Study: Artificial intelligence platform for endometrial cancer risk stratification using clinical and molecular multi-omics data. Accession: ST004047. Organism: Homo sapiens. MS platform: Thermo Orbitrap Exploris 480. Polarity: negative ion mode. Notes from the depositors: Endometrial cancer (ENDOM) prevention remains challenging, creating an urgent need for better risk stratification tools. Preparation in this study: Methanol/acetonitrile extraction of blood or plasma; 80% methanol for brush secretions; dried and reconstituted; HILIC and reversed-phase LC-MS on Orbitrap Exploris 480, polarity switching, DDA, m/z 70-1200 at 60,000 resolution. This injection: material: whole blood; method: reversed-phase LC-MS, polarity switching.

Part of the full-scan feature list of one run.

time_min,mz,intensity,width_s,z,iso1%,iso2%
7.15,254.623,5.7e7,6,2,30,-
7.15,399.221,2.4e7,8,1,23,4
7.15,187.134,1.9e7,4,1,11,-
7.15,257.176,1.3e7,5,1,16,-
7.18,407.280,1.3e7,4,1,25,4
7.21,311.223,1.3e7,4,1,18,-
7.23,263.628,3.2e7,5,2,27,-
7.24,146.966,1.0e7,5,-,-,-
7.26,257.176,1.5e7,4,1,14,-
7.27,213.149,1.3e7,4,1,14,-
7.28,448.306,4.6e8,4,1,29,5
7.28,530.309,2.3e7,4,1,33,7
7.28,533.284,9.8e6,4,1,29,6
7.30,395.189,3.0e7,4,1,26,3
7.33,267.123,2.9e8,3,1,15,2
7.33,223.134,6.8e7,3,1,14,1
7.33,289.105,2.5e7,4,1,15,2
7.33,179.144,9.5e6,3,1,13,-
7.34,391.285,4.4e7,5,1,25,4
7.34,279.614,1.2e7,6,2,30,-
7.35,193.123,4.1e7,4,1,12,-
7.40,481.280,2.0e7,5,1,27,5
7.41,399.221,2.9e7,8,1,23,3
7.43,471.242,8.2e6,5,1,31,-
7.46,448.306,7.5e7,4,1,28,5
7.47,498.289,7.5e7,4,1,30,4
7.47,369.174,4.6e7,5,1,21,4
7.50,398.936,1.4e7,4,1,6,4
7.50,213.149,7.4e6,4,1,14,-
7.51,321.147,1.1e7,5,1,16,-
7.51,249.186,9.7e6,4,1,18,-
7.51,307.191,8.6e6,8,1,20,-
7.52,157.123,5.3e7,4,1,11,-
7.52,283.191,1.4e7,4,1,19,2
7.54,169.123,1.4e8,4,1,12,-
7.54,251.126,7.9e6,4,1,13,-
7.56,397.205,8.8e6,5,1,23,-
7.59,277.181,2.3e8,4,1,18,2
7.59,100.934,1.4e7,49,-,-,-
7.59,146.966,1.2e7,22,-,-,-
7.59,299.163,1.0e7,4,1,20,-
7.59,350.210,8.7e6,4,1,19,-
7.60,323.163,8.0e6,4,1,18,-
7.63,239.165,1.4e7,4,1,15,-
7.64,215.165,1.2e7,4,1,12,-
7.65,233.155,2.7e7,3,1,16,-
7.66,498.289,1.7e7,4,1,28,4
7.67,100.934,1.5e7,3,-,-,-
7.67,412.966,1.4e7,4,1,10,-
7.67,146.966,1.3e7,3,-,-,-
7.67,425.200,7.7e6,4,1,26,-
7.68,368.976,8.2e7,4,1,8,-
7.68,255.631,6.0e7,5,2,28,-
7.68,512.268,1.1e7,5,1,32,5
7.74,195.139,1.7e7,4,1,15,-
7.76,391.285,6.1e7,4,1,27,4
7.76,309.207,5.7e7,5,1,21,2
7.76,376.225,4.0e7,4,1,19,3
7.77,447.275,1.4e7,4,1,28,5
7.77,403.285,1.4e7,3,1,24,4
7.79,443.280,8.5e6,4,1,30,-
7.80,347.163,8.8e6,5,1,18,-
7.82,183.139,1.2e8,3,1,12,1
7.82,285.207,3.0e7,4,1,17,2
7.82,223.134,1.3e7,3,1,14,-
7.82,146.966,1.2e7,17,-,-,-
7.82,463.306,1.2e7,5,1,31,-
7.85,600.330,2.2e7,3,1,34,7
7.85,526.293,1.9e7,3,1,31,5
7.86,391.285,6.7e7,3,1,27,4
7.87,295.228,9.4e6,4,1,20,-
7.88,171.139,2.0e8,4,1,11,-
7.88,195.139,2.3e7,5,1,13,-
7.89,576.330,1.8e7,7,1,34,7
7.89,502.293,1.7e7,7,1,31,5
7.90,315.254,1.2e7,4,1,20,-
7.90,280.622,1.0e7,7,2,29,-
7.92,429.301,4.7e7,3,1,29,-
7.92,100.934,1.7e7,17,-,-,-
7.92,498.262,9.7e6,4,1,28,-
7.94,328.162,8.1e6,7,2,40,-
7.94,455.247,7.9e6,5,1,26,-
7.95,452.278,5.4e7,4,1,23,4
7.95,526.315,5.3e7,4,1,29,6
7.95,271.228,2.4e7,5,1,17,2
7.97,279.233,1.5e7,4,1,20,2
7.97,474.262,8.2e6,6,1,27,-
7.98,221.155,2.0e7,5,1,15,-
7.99,418.973,1.3e7,4,1,9,-
8.00,100.934,1.7e7,3,-,-,-
8.00,241.181,1.6e7,3,1,17,-
8.00,146.966,1.2e7,3,-,-,-
8.01,237.149,2.7e7,3,1,15,-
8.02,115.921,9.6e6,30,-,-,-
8.03,311.222,2.1e8,4,1,20,2
8.03,295.228,2.0e7,5,1,20,2
8.03,431.316,2.0e7,4,1,29,-
8.03,333.204,1.9e7,3,1,19,2
8.03,293.212,1.3e7,5,1,18,-
8.07,478.293,6.1e7,6,1,26,4
